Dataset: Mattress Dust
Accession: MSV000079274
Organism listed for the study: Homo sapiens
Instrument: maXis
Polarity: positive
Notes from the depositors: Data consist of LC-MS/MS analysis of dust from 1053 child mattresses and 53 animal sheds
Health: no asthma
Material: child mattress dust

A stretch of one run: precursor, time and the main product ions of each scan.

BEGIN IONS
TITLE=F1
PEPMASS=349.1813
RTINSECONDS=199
349.1819 100
304.1884 1
303.1787 2
289.2195 3
288.2137 8
200.1339 6
199.1303 34
109.1022 2
END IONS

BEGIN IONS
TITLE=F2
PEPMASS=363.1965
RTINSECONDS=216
363.1971 100
362.2385 29
END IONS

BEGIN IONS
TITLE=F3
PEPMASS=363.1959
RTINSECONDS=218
363.1963 100
362.2376 24
END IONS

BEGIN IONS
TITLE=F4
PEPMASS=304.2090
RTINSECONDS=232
304.2063 5
217.1401 6
216.1287 19
215.1248 100
199.1322 13
125.0949 9
109.1011 4
97.1022 8
END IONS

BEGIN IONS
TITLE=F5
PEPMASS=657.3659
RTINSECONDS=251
657.3655 100
END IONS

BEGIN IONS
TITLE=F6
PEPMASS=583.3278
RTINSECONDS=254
583.3275 100
582.3132 5
END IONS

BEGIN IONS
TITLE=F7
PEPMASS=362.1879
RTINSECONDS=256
362.1891 100
301.0883 35
245.0661 54
227.0581 43
189.0396 23
END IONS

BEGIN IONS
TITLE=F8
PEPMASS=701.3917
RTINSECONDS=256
701.3912 100
END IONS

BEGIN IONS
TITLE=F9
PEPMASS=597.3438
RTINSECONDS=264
597.3436 100
END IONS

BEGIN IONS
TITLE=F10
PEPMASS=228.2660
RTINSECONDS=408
228.2653 100
212.2320 4
148.0822 5
END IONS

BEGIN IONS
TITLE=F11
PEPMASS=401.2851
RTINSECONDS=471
401.2840 99
399.1738 6
298.2927 3
297.2954 28
296.2920 100
281.2438 4
142.9377 2
133.0641 2
END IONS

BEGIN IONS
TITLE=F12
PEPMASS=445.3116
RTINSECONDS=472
445.3099 100
443.2039 13
419.1672 5
401.1568 4
215.1239 6
199.1337 4
188.1281 8
142.9399 8
END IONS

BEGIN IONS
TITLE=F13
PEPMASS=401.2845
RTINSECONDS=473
401.2835 100
297.2948 24
296.2912 97
239.2331 3
151.0963 17
124.9908 3
95.0870 3
END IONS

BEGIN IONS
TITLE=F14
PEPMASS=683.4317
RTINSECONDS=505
683.4313 100
597.3138 2
END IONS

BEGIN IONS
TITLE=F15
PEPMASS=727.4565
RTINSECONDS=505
727.4564 100
END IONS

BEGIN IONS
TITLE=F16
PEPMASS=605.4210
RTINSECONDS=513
605.4195 100
END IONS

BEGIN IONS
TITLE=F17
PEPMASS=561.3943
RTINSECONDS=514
561.3957 100
END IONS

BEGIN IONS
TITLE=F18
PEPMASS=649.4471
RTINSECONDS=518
649.4480 100
END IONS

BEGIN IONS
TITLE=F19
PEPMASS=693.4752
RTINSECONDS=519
693.4744 100
END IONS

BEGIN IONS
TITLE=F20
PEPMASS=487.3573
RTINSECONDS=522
487.3561 100
485.3401 11
END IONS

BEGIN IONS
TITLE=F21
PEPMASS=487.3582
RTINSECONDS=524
487.3582 100
485.3406 9
END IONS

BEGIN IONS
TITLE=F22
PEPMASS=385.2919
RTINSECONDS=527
385.2918 100
298.2794 3
297.2764 15
END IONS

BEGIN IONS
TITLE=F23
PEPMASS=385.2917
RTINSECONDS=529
385.2911 100
324.3237 1
298.2790 3
297.2756 16
283.2585 1
END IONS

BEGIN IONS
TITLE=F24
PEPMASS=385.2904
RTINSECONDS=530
385.2901 100
324.3209 1
298.2800 11
297.2756 44
284.2676 2
283.2615 9
END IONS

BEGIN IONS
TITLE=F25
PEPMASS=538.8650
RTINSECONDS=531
399.2632 4
341.3234 4
340.3135 5
333.1820 10
289.1610 7
283.2606 100
221.1364 6
215.1249 80
188.1018 6
177.1109 12
166.0872 8
144.0761 7
133.0856 20
125.0972 5
END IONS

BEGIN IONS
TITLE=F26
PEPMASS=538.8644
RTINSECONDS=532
457.3108 3
377.2082 4
340.3155 4
333.1901 2
289.1673 4
283.2597 100
215.1249 80
188.1020 3
177.1085 4
166.0910 4
144.0754 3
133.0853 6
125.0946 3
97.1019 3
END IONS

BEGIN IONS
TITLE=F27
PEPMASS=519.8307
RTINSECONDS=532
519.8300 100
517.3681 37
378.2126 4
377.2102 8
334.1882 5
333.1843 4
289.1572 5
177.1100 7
166.0888 5
144.0746 8
133.0857 8
END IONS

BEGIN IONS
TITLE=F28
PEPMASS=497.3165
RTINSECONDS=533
497.3155 100
494.8048 2
494.3056 2
421.2345 2
377.2106 3
375.1976 2
333.1860 4
289.1604 2
178.1145 3
177.1094 4
175.0893 2
166.0860 5
144.0751 8
133.0835 5
END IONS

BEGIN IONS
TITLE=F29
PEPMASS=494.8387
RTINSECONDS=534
481.2570 30
419.2227 21
377.2081 31
375.1978 28
333.1859 44
289.1593 30
261.1336 20
221.1350 28
188.1016 21
177.1085 100
166.0893 35
144.0770 56
133.0847 81
124.0782 26
END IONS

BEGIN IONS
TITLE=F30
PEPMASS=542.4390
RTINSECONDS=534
542.4373 32
285.2634 4
284.2630 19
283.2595 100
225.0059 2
217.1289 2
216.1281 13
215.1243 86
125.0944 2
END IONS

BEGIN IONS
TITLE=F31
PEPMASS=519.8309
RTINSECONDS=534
519.8301 100
517.3694 64
375.2169 11
177.1121 33
166.0919 11
144.0717 11
END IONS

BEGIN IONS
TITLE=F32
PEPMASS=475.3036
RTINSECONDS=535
475.3038 100
473.3424 15
472.7969 5
472.2971 6
463.2617 2
435.2229 2
377.2103 6
375.2109 3
333.1839 6
289.1589 3
188.0986 3
177.1083 7
144.0728 4
133.0855 8
END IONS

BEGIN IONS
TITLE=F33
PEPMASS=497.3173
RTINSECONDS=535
497.3162 100
377.2096 6
375.2044 8
333.1829 9
283.2595 6
221.1367 4
177.1133 9
171.1040 4
166.0868 4
144.0758 13
133.0841 8
END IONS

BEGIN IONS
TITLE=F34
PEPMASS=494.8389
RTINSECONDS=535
419.2241 29
333.1830 35
289.1668 35
221.1358 47
188.0957 43
177.1094 100
144.0736 50
133.0840 87
END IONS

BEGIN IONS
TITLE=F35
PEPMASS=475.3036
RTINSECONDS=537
475.3019 100
473.3421 17
472.2945 4
450.2808 4
437.2291 5
377.2102 4
333.1810 4
289.1591 6
283.2548 5
177.1103 5
166.0926 4
144.0799 5
133.0854 9
END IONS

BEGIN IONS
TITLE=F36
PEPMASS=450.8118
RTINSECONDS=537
438.2374 32
437.2335 55
429.2705 27
377.2110 49
375.1882 40
333.1833 54
331.1748 24
289.1589 38
277.0903 44
222.1395 25
177.1087 100
144.0752 89
133.0851 50
END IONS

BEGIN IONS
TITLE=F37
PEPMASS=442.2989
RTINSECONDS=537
421.2368 56
393.2017 38
377.2204 42
333.1834 61
312.2898 41
311.2928 93
310.2773 41
309.2747 100
177.1082 89
155.0997 43
133.0847 46
END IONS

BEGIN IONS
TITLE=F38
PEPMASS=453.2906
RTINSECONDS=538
453.2899 100
450.7843 16
188.0953 20
177.1087 12
133.0873 10
END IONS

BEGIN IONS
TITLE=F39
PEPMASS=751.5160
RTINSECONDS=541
751.5161 100
133.0821 1
END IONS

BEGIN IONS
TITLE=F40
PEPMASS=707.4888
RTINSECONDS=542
707.4893 100
133.0826 1
END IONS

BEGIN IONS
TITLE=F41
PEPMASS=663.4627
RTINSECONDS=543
663.4626 100
177.1100 1
END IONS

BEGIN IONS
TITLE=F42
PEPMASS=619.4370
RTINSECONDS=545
619.4379 100
617.3510 1
END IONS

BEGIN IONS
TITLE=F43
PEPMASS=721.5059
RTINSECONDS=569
721.5054 100
END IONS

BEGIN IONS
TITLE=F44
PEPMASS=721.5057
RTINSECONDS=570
721.5060 100
177.1073 1
END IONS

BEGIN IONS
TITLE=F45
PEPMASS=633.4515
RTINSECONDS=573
633.4531 100
END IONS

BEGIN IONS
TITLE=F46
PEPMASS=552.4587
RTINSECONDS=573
552.4580 31
311.2731 4
310.2785 25
309.2754 93
200.1329 13
199.1298 100
137.0958 4
109.1012 4
END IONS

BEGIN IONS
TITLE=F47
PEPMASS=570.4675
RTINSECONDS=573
570.4681 29
568.4581 1
369.3498 2
368.3461 4
313.2977 3
312.2948 23
311.2914 100
309.2776 1
255.2280 1
217.1312 2
216.1290 7
215.1250 80
125.0952 4
109.1024 1
END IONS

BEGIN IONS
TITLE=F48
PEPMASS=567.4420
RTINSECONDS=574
369.3471 3
368.3448 11
312.2952 10
311.2912 100
309.2802 2
216.1275 5
215.1254 100
177.1122 4
133.0831 3
125.0976 3
END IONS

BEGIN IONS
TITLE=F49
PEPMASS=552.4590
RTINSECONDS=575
552.4595 30
311.2816 4
310.2776 25
309.2750 100
200.1330 11
199.1306 86
109.1006 4
END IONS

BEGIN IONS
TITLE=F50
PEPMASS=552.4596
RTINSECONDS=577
552.4617 25
311.2949 6
310.2769 28
309.2742 100
200.1331 15
199.1311 66
END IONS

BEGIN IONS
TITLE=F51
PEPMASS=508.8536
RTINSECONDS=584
377.2128 61
375.1945 34
333.1871 38
289.1543 46
177.1104 84
166.0872 47
144.0738 52
133.0852 100
102.0696 37
END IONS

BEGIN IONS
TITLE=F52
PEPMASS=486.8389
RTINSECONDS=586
481.2596 48
427.3041 40
377.2118 60
333.1813 35
221.1353 30
177.1104 100
166.0891 32
144.0768 76
133.0840 76
END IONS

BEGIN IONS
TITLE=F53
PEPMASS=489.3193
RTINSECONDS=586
489.3184 100
487.3597 8
481.2612 6
471.3198 8
377.2116 7
333.1862 6
177.1104 13
166.0835 8
144.0752 8
133.0836 7
END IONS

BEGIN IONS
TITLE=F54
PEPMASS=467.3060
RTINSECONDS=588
467.3071 100
463.2675 12
419.2151 8
283.2564 14
177.1086 11
144.0767 9
143.1049 8
END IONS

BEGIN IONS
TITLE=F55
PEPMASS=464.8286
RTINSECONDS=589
437.2271 70
289.1573 38
177.1112 41
144.0774 74
133.0876 100
END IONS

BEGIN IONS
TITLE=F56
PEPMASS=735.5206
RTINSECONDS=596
735.5214 100
END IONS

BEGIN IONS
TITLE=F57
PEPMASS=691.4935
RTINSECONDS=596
691.4934 100
END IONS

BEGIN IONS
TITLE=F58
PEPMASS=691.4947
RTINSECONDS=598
691.4955 100
688.5472 1
END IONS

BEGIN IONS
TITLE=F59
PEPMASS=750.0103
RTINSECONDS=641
749.9995 33
463.2347 35
377.2053 52
333.1829 100
232.1269 35
210.1139 33
188.1016 55
177.1099 92
166.0905 57
146.0896 36
144.0737 66
133.0843 71
131.0726 34
END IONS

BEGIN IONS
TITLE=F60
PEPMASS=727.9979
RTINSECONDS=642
427.2920 22
333.1821 38
314.2373 23
221.1355 30
210.1121 35
188.1047 29
177.1088 100
166.0882 63
144.0766 47
133.0868 74
END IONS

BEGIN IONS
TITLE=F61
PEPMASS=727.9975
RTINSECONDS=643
421.2423 24
385.3648 17
377.2175 19
221.1369 29
210.1125 26
188.1011 17
177.1113 67
166.0861 56
144.0743 52
134.0891 19
133.0850 100
131.0690 19
END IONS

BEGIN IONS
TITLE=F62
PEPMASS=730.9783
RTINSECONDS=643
730.9755 100
729.0120 5
595.3177 5
377.2084 5
210.1170 5
177.1072 9
144.0769 13
133.0829 10
END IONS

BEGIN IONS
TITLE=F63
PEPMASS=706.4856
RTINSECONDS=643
421.2352 44
419.2347 33
377.2069 30
289.1643 31
221.1367 55
210.1116 30
188.0996 68
178.1188 33
177.1091 78
166.0879 55
144.0746 62
133.0862 100
117.0904 40
END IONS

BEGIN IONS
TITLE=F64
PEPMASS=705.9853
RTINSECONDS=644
441.3112 17
421.2415 42
377.2125 20
333.1835 17
265.1602 19
254.1410 36
232.1275 19
221.1352 34
188.1021 39
177.1113 70
166.0870 55
155.0972 23
144.0760 88
133.0851 100
END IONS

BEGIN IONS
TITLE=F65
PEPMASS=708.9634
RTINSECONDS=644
708.9639 100
469.3410 4
377.2133 5
333.1846 5
331.1633 3
177.1098 8
144.0759 8
133.0837 5
117.0888 3
END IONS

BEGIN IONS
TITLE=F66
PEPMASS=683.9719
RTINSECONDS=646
421.2377 16
377.2102 31
333.1843 21
232.1250 16
221.1352 31
188.0994 48
178.1126 18
177.1092 75
166.0869 48
155.0982 20
144.0753 79
134.0887 18
133.0851 100
117.0928 17
END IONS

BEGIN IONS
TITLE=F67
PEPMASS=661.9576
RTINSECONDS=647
657.3597 18
515.3531 19
421.2377 35
419.2326 19
377.2121 24
221.1353 33
210.1148 39
199.0913 31
188.1007 31
177.1101 96
166.0886 75
144.0763 86
133.0855 100
97.1028 18
END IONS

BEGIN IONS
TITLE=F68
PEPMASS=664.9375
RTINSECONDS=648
664.9361 100
507.2753 3
421.2342 8
419.2219 3
377.2115 4
221.1335 3
188.1010 6
177.1118 7
166.0877 6
144.0747 9
133.0851 7
117.0899 3
END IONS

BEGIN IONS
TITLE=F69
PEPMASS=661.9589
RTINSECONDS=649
659.4637 25
613.3322 20
465.2595 22
421.2417 33
419.2232 18
377.2169 55
375.1971 26
221.1375 42
188.1007 42
178.1156 22
177.1109 74
166.0866 66
144.0758 94
133.0847 100
END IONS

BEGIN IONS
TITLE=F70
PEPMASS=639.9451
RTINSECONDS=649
613.3356 47
463.2639 22
427.2925 20
421.2336 53
377.2138 43
333.1848 47
289.1624 25
221.1364 45
188.1009 44
178.1105 28
177.1107 100
166.0879 64
144.0739 52
133.0855 53
END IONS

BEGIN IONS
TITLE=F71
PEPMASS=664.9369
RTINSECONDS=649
664.9365 100
463.2546 6
377.2194 7
232.1278 6
188.1001 6
177.1089 10
166.0883 11
144.0762 21
133.0848 11
END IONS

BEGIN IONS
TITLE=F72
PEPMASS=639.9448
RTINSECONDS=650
485.3369 27
421.2377 25
377.2069 50
333.1894 43
331.1691 27
289.1560 28
221.1360 81
188.1010 98
178.1120 28
177.1100 97
166.0881 100
155.0965 39
144.0761 74
133.0855 100
END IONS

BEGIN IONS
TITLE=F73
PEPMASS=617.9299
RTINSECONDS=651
615.4363 67
569.3162 18
457.3055 21
421.2393 18
419.2311 17
377.2087 31
333.1856 26
221.1391 37
210.1117 18
177.1112 75
166.0877 36
144.0755 50
133.0860 100
END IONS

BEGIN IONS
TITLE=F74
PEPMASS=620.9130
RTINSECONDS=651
620.9105 100
421.2408 4
377.2105 7
210.1077 4
188.1017 5
177.1114 6
166.0859 7
144.0744 6
133.0848 9
END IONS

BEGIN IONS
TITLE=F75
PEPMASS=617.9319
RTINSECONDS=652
615.4415 34
614.3353 28
613.3337 26
419.2251 31
377.2094 56
333.1855 40
305.1579 25
210.1138 48
177.1094 94
175.0965 25
166.0893 63
144.0757 100
133.0859 67
124.0846 27
END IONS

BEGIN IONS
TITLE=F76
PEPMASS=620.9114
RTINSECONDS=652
620.9103 100
513.3718 3
463.2482 3
421.2332 4
377.2136 8
333.1793 5
221.1380 6
188.1015 4
177.1103 5
166.0856 3
144.0739 7
133.0836 8
END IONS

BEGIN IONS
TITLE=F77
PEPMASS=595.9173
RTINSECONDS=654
569.3193 13
421.2393 12
377.2125 22
333.1821 19
283.2575 23
269.2418 22
221.1353 16
188.1015 23
177.1085 40
166.0880 47
144.0756 46
133.0856 100
117.0905 11
102.0709 16
END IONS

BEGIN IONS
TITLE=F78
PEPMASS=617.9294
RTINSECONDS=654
615.4420 31
421.2386 35
377.2071 41
177.1120 33
166.0854 38
144.0766 64
133.0872 100
END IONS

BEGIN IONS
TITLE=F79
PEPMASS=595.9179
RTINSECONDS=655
377.2063 22
311.2874 17
297.2773 15
289.1571 20
283.2564 18
269.2429 31
221.1361 17
177.1088 48
166.0894 26
144.0738 31
133.0857 100
102.0673 19
END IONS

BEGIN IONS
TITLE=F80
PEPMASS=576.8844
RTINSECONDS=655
576.8842 100
569.3013 13
221.1326 6
188.1039 5
166.0872 5
144.0736 11
133.0834 8
END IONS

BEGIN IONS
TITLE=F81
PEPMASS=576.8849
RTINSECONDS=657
576.8856 100
421.2402 7
377.2080 14
188.1005 10
144.0727 15
133.0851 8
END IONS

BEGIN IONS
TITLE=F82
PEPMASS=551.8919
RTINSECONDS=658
525.2889 43
377.2162 38
334.1840 30
333.1813 46
287.1394 23
199.1204 27
188.0972 38
177.1097 89
166.0856 52
144.0743 100
133.0834 87
102.0680 32
END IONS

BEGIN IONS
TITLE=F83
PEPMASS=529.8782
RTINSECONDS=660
527.3890 33
525.2834 49
481.2529 29
463.2501 22
377.2098 36
333.1836 22
221.1405 18
188.0993 21
177.1095 36
166.0865 26
144.0777 23
133.0851 100
124.0795 35
117.0920 24
END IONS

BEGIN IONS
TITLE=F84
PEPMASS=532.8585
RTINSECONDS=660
532.8571 100
377.2080 13
177.1090 17
166.0861 13
144.0770 15
133.0854 17
END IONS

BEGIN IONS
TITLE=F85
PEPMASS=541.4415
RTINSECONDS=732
541.4422 100
539.4272 33
END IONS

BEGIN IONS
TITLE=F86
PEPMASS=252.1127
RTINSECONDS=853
252.1112 72
194.0698 9
184.0489 10
177.1444 10
176.1412 100
160.1122 16
158.0945 14
148.1114 9
146.0937 17
144.0795 10
143.0740 10
134.0954 30
133.0882 13
132.0811 9
END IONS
